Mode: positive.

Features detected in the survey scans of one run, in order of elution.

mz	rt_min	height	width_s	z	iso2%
594.400	5.45	6.2e6	8	1	6
400.244	5.45	5.0e6	8	1	1
1050.547	5.45	1.8e6	9	1	18
250.191	5.45	1.6e6	8	1	-
436.856	5.45	9.4e5	19	3	-
677.783	5.45	6.4e5	17	2	-
1255.603	5.45	4.7e5	6	2	-
306.158	5.45	3.7e5	11	-	-
432.347	5.47	2.1e6	8	1	2
290.184	5.47	5.0e5	11	1	-
534.291	5.49	1.8e6	9	2	-
414.337	5.49	9.6e5	9	1	-
576.389	5.51	1.3e6	8	1	-
1034.552	5.53	7.9e5	8	1	16
578.405	5.53	5.7e5	8	1	4
841.350	5.55	1.8e6	8	1	9
287.055	5.55	8.7e5	7	1	-
679.297	5.55	8.4e5	8	1	7
595.166	5.55	6.6e5	7	1	6
610.395	5.55	6.1e5	7	1	4
863.332	5.57	5.4e5	8	1	14
879.306	5.57	5.1e5	8	1	8
406.316	5.62	3.5e5	11	1	-
298.285	5.66	6.7e6	9	1	1
281.259	5.66	4.3e5	7	1	-
388.160	5.68	3.1e5	7	1	-
432.347	5.69	2.6e6	9	1	3
595.403	5.69	1.3e6	8	1	2
470.748	5.69	8.4e5	8	2	-
918.505	5.71	1.0e7	8	1	16
468.270	5.71	3.2e5	8	2	-
478.735	5.71	3.1e5	8	2	-
102.168	5.71	3.0e5	8	-	-
102.057	5.72	6.2e5	9	-	-
296.270	5.76	2.2e6	9	1	-
666.385	5.76	5.2e5	8	1	5
273.076	5.77	5.1e6	7	1	1
435.129	5.77	3.1e6	7	1	2
578.405	5.79	9.2e5	7	1	5
863.332	5.79	4.0e5	7	1	10
1034.553	5.79	3.6e5	8	1	18
416.352	5.79	3.4e5	7	1	-
841.350	5.81	6.4e5	7	-	-
538.219	5.81	3.3e5	8	1	-
636.411	5.84	4.1e6	7	1	7
1092.559	5.84	1.9e6	7	1	18
555.296	5.84	1.8e6	7	2	-
474.358	5.84	1.7e6	7	1	4
414.337	5.84	3.5e5	7	1	-
557.774	5.86	9.1e5	7	2	-
565.761	5.86	7.3e5	7	2	-
429.300	5.92	1.0e6	7	1	2
411.290	5.94	4.1e5	7	1	-
238.192	5.96	7.1e6	7	1	1
729.442	5.96	9.4e5	7	1	7
891.495	5.96	8.6e5	7	1	10
1360.639	5.96	5.3e5	7	1	-
413.305	5.96	5.2e5	8	1	-
904.490	5.96	3.7e5	7	1	-
395.295	5.96	3.3e5	7	1	-
590.405	5.97	4.3e5	7	1	-
871.469	6.01	3.6e5	11	1	-
1327.618	6.01	3.6e5	10	1	-
1195.575	6.01	3.2e5	10	1	-
415.321	6.02	2.2e6	8	1	2
1362.653	6.02	9.8e5	8	1	43
457.207	6.02	8.9e5	17	1	3
906.505	6.02	7.9e5	8	1	12
397.310	6.02	7.6e5	7	1	2
744.453	6.02	5.6e5	7	1	8
577.373	6.02	4.8e5	8	1	-
1230.612	6.02	4.1e5	8	1	27
1383.582	6.02	3.0e5	8	1	50
282.218	6.04	1.4e6	7	1	-
731.458	6.04	7.0e5	7	1	9
893.510	6.04	6.0e5	7	1	11
1197.589	6.06	8.5e5	9	1	21
417.336	6.06	8.2e5	11	1	2
711.431	6.06	6.0e5	9	1	7
1329.632	6.07	9.9e5	8	1	22
576.271	6.07	9.6e5	14	1	4
873.484	6.07	9.3e5	9	1	10
300.301	6.11	3.4e5	8	1	-
677.282	6.16	5.5e5	8	1	-
1033.521	6.19	3.3e5	10	1	-
495.163	6.21	4.4e5	8	1	-
273.076	6.23	1.7e6	11	1	-
521.129	6.24	4.2e6	7	1	4
435.129	6.24	3.4e6	8	1	2
659.272	6.26	5.8e5	7	1	5
679.298	6.27	1.1e7	7	1	10
717.253	6.27	3.1e6	9	1	5
701.279	6.27	2.8e6	9	1	7
695.293	6.27	5.4e5	9	1	-
1065.547	6.29	7.1e6	8	1	20
538.219	6.29	7.4e5	11	1	-
183.078	6.29	5.6e5	10	1	-
118.395	6.29	4.9e5	8	-	-
1100.585	6.29	3.9e5	5	1	17
579.389	6.31	3.2e6	9	1	6
741.442	6.31	2.4e6	9	1	9
1105.540	6.34	8.2e5	10	1	25
1121.514	6.36	5.1e5	10	1	17
650.390	6.37	3.2e5	9	1	-
578.405	6.39	7.4e5	9	1	5
625.262	6.39	3.6e5	7	1	4
1034.553	6.39	3.4e5	7	1	21
143.040	6.39	3.2e5	72	-	-
383.331	6.42	5.9e5	8	1	3
1348.675	6.44	4.0e5	7	1	-
902.511	6.46	3.5e5	7	1	9
171.149	6.47	1.5e6	4	-	-
693.277	6.47	4.5e5	7	1	6
1181.595	6.52	7.5e5	6	1	18
171.149	6.56	2.2e6	13	1	-
430.171	6.58	4.8e5	7	1	-
521.129	6.61	4.1e5	7	1	2
592.421	6.70	5.1e5	7	1	5
143.040	6.75	3.0e5	28	-	-
314.139	6.84	3.3e5	7	1	-
805.329	6.92	3.0e5	13	-	-
823.340	6.97	3.6e5	13	1	9
807.345	6.97	3.0e5	11	1	8
845.302	6.99	6.1e5	7	1	7
861.295	6.99	5.3e5	10	1	9
829.327	6.99	3.4e5	7	1	10
661.287	6.99	3.1e5	7	1	6
645.292	7.01	5.3e5	6	1	7
121.444	7.12	6.0e5	3	-	-
121.555	7.12	3.4e5	3	-	-
1099.226	7.15	3.0e5	14	1	33
161.999	7.17	5.1e5	10	-	-
1093.238	7.19	3.0e7	12	2	-
1092.989	7.19	2.3e7	10	2	-
1092.740	7.19	1.0e7	12	-	-
1456.648	7.19	3.9e6	10	3	-
121.499	7.19	2.0e6	9	-	-
121.444	7.19	1.6e6	7	-	-
121.527	7.19	1.6e6	6	-	-
121.555	7.19	9.3e5	11	-	-
121.416	7.19	7.0e5	10	-	-
161.925	7.19	6.8e5	10	-	-
161.962	7.19	6.5e5	10	-	-
161.888	7.19	5.3e5	10	-	-
121.582	7.19	4.8e5	12	-	-
162.036	7.19	3.1e5	10	-	-
1102.721	7.19	3.0e5	12	2	-
1135.761	7.21	6.4e5	9	2	-
391.284	7.23	3.6e6	13	-	-
121.472	7.23	2.1e6	12	-	-
121.527	7.23	1.5e6	9	-	-
1135.511	7.23	3.7e5	11	2	-
1106.989	7.25	1.4e6	11	-	-
1475.653	7.25	5.1e5	8	3	-
1107.489	7.27	4.8e6	11	2	-
1107.239	7.27	3.8e6	11	2	-
579.220	7.27	1.5e6	7	1	3
563.246	7.27	8.4e5	6	1	-
1228.302	7.27	3.1e5	7	2	-
275.201	7.29	4.6e5	7	1	-
1192.544	7.33	3.1e5	9	1	-
1164.034	7.35	2.7e6	10	2	-
1163.783	7.35	2.2e6	10	2	-
1163.533	7.35	8.0e5	10	-	-
273.076	7.66	2.1e7	8	1	1
365.105	7.66	9.4e5	8	1	1
153.018	7.66	5.0e5	7	1	-
381.079	7.66	3.1e5	11	1	5
569.102	7.68	6.4e5	8	1	4
625.254	8.45	6.6e5	10	1	7
663.210	8.45	4.6e5	9	1	5
228.150	8.61	3.0e5	10	1	-
228.196	8.84	9.9e5	13	1	1
158.154	8.93	1.9e6	9	1	-
158.154	9.00	1.2e6	9	-	-
253.086	9.28	8.5e6	9	1	1
316.285	9.33	1.2e6	9	1	1
225.196	9.39	1.4e6	9	1	1
425.136	9.43	4.1e5	7	1	6
387.180	9.43	3.4e5	7	1	1
318.300	9.70	2.0e6	10	1	1
415.212	10.32	1.6e6	7	1	3
453.167	10.32	1.3e6	8	1	6
432.238	10.32	5.3e5	8	1	3
446.254	10.32	4.9e5	8	1	3
478.293	10.61	3.2e5	9	1	2
520.340	10.68	1.3e6	9	1	3
354.285	10.96	1.4e7	11	1	3
375.214	10.96	7.1e5	9	1	5
359.240	10.96	4.9e5	9	1	1
368.300	10.96	4.1e5	9	1	1
454.293	11.01	4.7e5	8	1	1
122.096	11.04	3.1e5	12	-	-
496.340	11.09	1.9e6	8	1	3
384.296	11.09	8.8e5	8	1	1
122.096	11.30	3.1e5	8	-	-
522.355	11.41	5.2e5	10	1	3
122.096	11.50	3.2e5	24	-	-
122.096	11.66	3.0e5	4	-	-
122.096	11.86	3.4e5	10	-	-
122.096	12.12	3.5e5	7	-	-
122.096	12.20	3.6e5	4	-	-
122.096	12.27	3.8e5	7	-	-
122.096	12.34	3.8e5	13	-	-
177.091	12.40	4.1e5	3	-	-
177.091	12.47	1.1e6	8	1	-
122.096	12.52	3.9e5	4	-	-
122.096	12.61	4.1e5	4	-	-
122.096	12.67	4.1e5	5	-	-
122.096	12.72	4.4e5	8	-	-
149.023	12.78	9.3e5	7	-	-
228.232	12.85	1.3e6	8	1	1
279.159	12.85	8.6e5	10	1	1
149.023	12.87	1.1e6	6	1	-
546.400	12.88	4.6e5	12	1	3
122.096	12.95	4.6e5	14	-	-
502.374	12.95	4.1e5	14	1	2
458.348	12.95	3.3e5	12	1	3
122.096	13.19	5.1e5	4	-	-
254.248	13.24	2.5e6	8	1	1
122.096	13.26	5.4e5	7	-	-
535.173	13.26	4.1e5	9	1	5
122.096	13.37	5.6e5	13	-	-
406.272	13.38	3.2e5	11	1	4
390.298	13.38	3.1e5	11	1	2
368.316	13.38	3.0e5	11	1	2
122.096	13.52	6.0e5	8	-	-
280.264	13.70	1.2e6	10	1	1
336.326	13.73	2.4e6	10	1	2
376.319	13.73	1.1e6	10	1	2
392.292	13.73	4.3e5	11	1	5
122.096	13.75	6.8e5	19	-	-
122.096	13.96	7.1e5	7	-	-
268.264	13.96	6.9e5	8	1	1
529.410	13.96	4.2e5	7	1	3
585.377	13.96	4.1e5	8	1	4
569.403	13.96	3.6e5	8	1	4
747.413	14.05	3.5e5	8	1	6
122.097	14.06	7.6e5	7	-	-
122.098	14.10	6.6e5	4	-	-
352.325	14.13	5.9e6	12	1	2
374.307	14.13	2.6e6	13	1	2
335.298	14.13	6.4e5	12	1	2
122.098	14.13	6.4e5	6	-	-
390.281	14.15	1.3e7	8	1	3
122.098	14.23	7.6e5	5	-	-
122.098	14.27	8.2e5	9	-	-
256.266	14.33	4.1e6	8	1	1
412.298	14.38	3.0e5	11	1	31
390.314	14.40	5.2e6	6	1	10
336.328	14.40	3.7e5	11	1	2
307.229	14.46	6.4e5	9	1	1
325.239	14.46	5.8e5	9	1	1
347.222	14.46	4.3e5	9	1	-
363.196	14.46	3.6e5	8	1	5
282.280	14.64	1.9e7	12	1	2
391.284	14.64	1.5e6	16	-	-
172.134	14.64	1.0e6	13	1	-
265.254	14.64	5.9e5	9	1	1
122.097	14.66	8.6e5	5	-	-
122.096	14.79	1.1e6	5	-	-
122.096	14.83	1.1e6	6	-	-
270.279	14.83	6.6e5	9	1	-
354.337	14.90	2.7e6	11	1	2
395.363	14.90	1.5e6	8	1	3
376.318	14.91	1.7e6	11	1	2
336.326	14.91	9.3e5	11	1	2
392.292	14.91	8.0e5	10	1	5
122.096	15.01	1.3e6	11	-	-
613.408	15.12	4.5e5	10	1	8
597.434	15.12	4.3e5	10	1	4
557.441	15.12	4.3e5	10	1	4
377.229	15.15	9.6e5	11	1	8
282.222	15.17	1.4e6	8	1	2
554.176	15.17	3.8e5	13	1	22
296.201	15.17	3.5e5	7	-	-
122.097	15.24	1.4e6	4	-	-
122.096	15.30	1.7e6	10	-	-
100.076	15.31	3.9e5	9	-	-
228.196	15.42	5.4e5	9	1	-
244.191	15.42	3.6e5	8	1	-
198.186	15.44	3.0e5	95	1	-
122.096	15.46	1.5e6	5	-	-
122.096	15.47	1.7e6	5	-	-
100.076	15.47	3.5e5	16	1	-
122.096	15.53	1.7e6	8	-	-
122.096	15.62	1.8e6	6	-	-
284.295	15.66	1.5e6	8	1	1
122.096	15.71	2.0e6	3	1	-
122.096	15.74	1.6e6	4	1	-
122.096	15.80	2.0e6	7	-	-
310.310	15.80	5.7e5	7	1	2
367.284	15.80	3.2e5	8	1	1
100.076	15.82	3.7e5	16	-	-
613.483	15.91	1.5e6	6	1	9
975.542	15.91	8.5e5	13	1	20
954.615	15.94	2.3e6	6	1	18
959.569	15.94	1.6e6	12	1	17
122.096	16.01	1.6e6	7	1	-
101.071	16.01	3.3e5	6	-	-
144.982	16.03	3.2e5	19	1	1
122.096	16.05	1.8e6	6	1	-
100.076	16.05	3.8e5	6	-	-
122.096	16.12	1.8e6	11	1	-
100.076	16.14	3.8e5	5	-	-
122.096	16.36	1.5e6	15	-	-
961.584	16.48	5.5e5	8	1	18
956.630	16.48	4.4e5	8	1	18
977.558	16.48	3.0e5	8	1	17
391.284	16.58	1.1e6	7	1	3
122.096	16.60	1.3e6	8	1	-
736.533	16.61	5.5e5	15	1	9
752.507	16.61	3.0e5	15	1	6
122.096	16.73	1.0e6	7	-	-
122.096	16.79	1.2e6	5	1	-
696.541	16.79	5.3e5	16	1	9
228.196	16.79	3.7e5	7	1	-
338.342	16.88	1.8e6	10	1	2
797.517	16.90	1.3e6	9	1	14
792.563	16.90	1.0e6	8	1	14
813.490	16.90	7.7e5	7	1	18
613.483	16.92	8.3e5	8	1	10
122.096	17.04	7.1e5	5	-	-
937.585	17.12	3.8e5	10	1	14
115.087	17.24	4.0e5	6	-	-
122.096	17.26	1.1e6	4	1	-
122.096	17.28	1.2e6	12	1	-
115.087	17.34	3.0e5	6	-	-
115.087	17.45	3.4e5	11	-	-
122.096	17.47	1.0e6	5	1	-
799.533	17.47	3.7e5	13	1	13
815.506	17.47	3.4e5	13	1	11
122.096	17.61	1.3e6	6	1	-
122.097	17.68	7.0e5	6	1	-
115.087	17.70	4.6e5	6	-	-
122.096	17.72	1.2e6	12	1	-
122.096	17.87	1.1e6	8	1	-
122.096	17.91	1.4e6	7	1	-
115.087	17.91	3.6e5	7	-	-
115.087	18.18	4.7e5	21	-	-
122.096	18.21	6.9e5	5	1	-
801.548	18.24	3.4e5	15	1	12
115.087	18.24	3.1e5	3	-	-
122.096	18.25	1.2e6	8	-	-
115.087	18.27	3.1e5	11	-	-
115.087	18.32	3.3e5	4	-	-
115.087	18.46	4.8e5	8	-	-
122.096	18.48	1.7e6	9	1	-
115.087	18.54	5.2e5	5	-	-
115.087	18.60	4.7e5	5	-	-
122.096	18.66	1.0e6	10	1	-
122.096	18.68	7.8e5	6	1	-
115.087	18.89	3.3e5	7	-	-
122.096	18.96	1.2e6	5	-	-
115.087	18.98	4.3e5	8	-	-
122.096	19.02	1.4e6	12	1	-
431.352	19.04	3.0e5	13	1	3
122.096	19.06	4.7e5	5	-	-
122.096	19.20	1.2e6	12	1	-
122.096	19.22	9.8e5	4	1	-
115.087	19.33	3.9e5	16	-	-
122.096	19.41	7.7e5	5	-	-
115.087	19.41	3.4e5	5	-	-
115.087	19.45	3.6e5	19	-	-
122.096	19.67	1.1e6	23	-	-
115.087	19.75	4.5e5	10	-	-
122.096	19.81	1.0e6	5	-	-
115.087	19.81	3.4e5	5	-	-
122.096	19.87	1.3e6	10	1	-
115.087	19.87	3.9e5	5	-	-
122.096	20.05	9.7e5	6	-	-
115.087	20.07	3.1e5	7	-	-
122.096	20.13	9.0e5	7	1	-
115.087	20.17	5.4e5	9	1	-
122.096	20.23	9.3e5	6	1	-
122.096	20.36	8.8e5	5	-	-
115.087	20.38	3.2e5	7	-	-
122.096	20.46	1.3e6	20	1	-
122.096	20.73	1.2e6	7	1	-
115.087	20.73	4.4e5	6	-	-
115.087	20.76	3.4e5	10	-	-
122.096	20.83	9.7e5	6	1	-
115.087	20.83	3.9e5	5	-	-
122.096	20.87	1.4e6	11	1	-
115.087	20.87	4.8e5	7	-	-
122.096	21.03	1.4e6	12	-	-
122.097	21.07	9.2e5	5	1	-
122.096	21.17	1.1e6	5	-	-
122.096	21.23	7.5e5	6	-	-
122.096	21.34	1.2e6	9	1	-
115.087	21.36	4.7e5	6	-	-
122.096	21.38	1.5e6	5	1	-
115.087	21.40	4.7e5	6	-	-
115.087	21.48	5.2e5	8	1	-
144.982	21.50	4.0e5	6	1	45
139.988	21.53	2.8e6	5	1	42
494.812	21.53	1.5e6	4	-	-
139.018	21.53	1.5e6	4	1	3
186.981	21.53	3.7e5	4	-	-
102.034	21.55	3.1e6	4	-	-
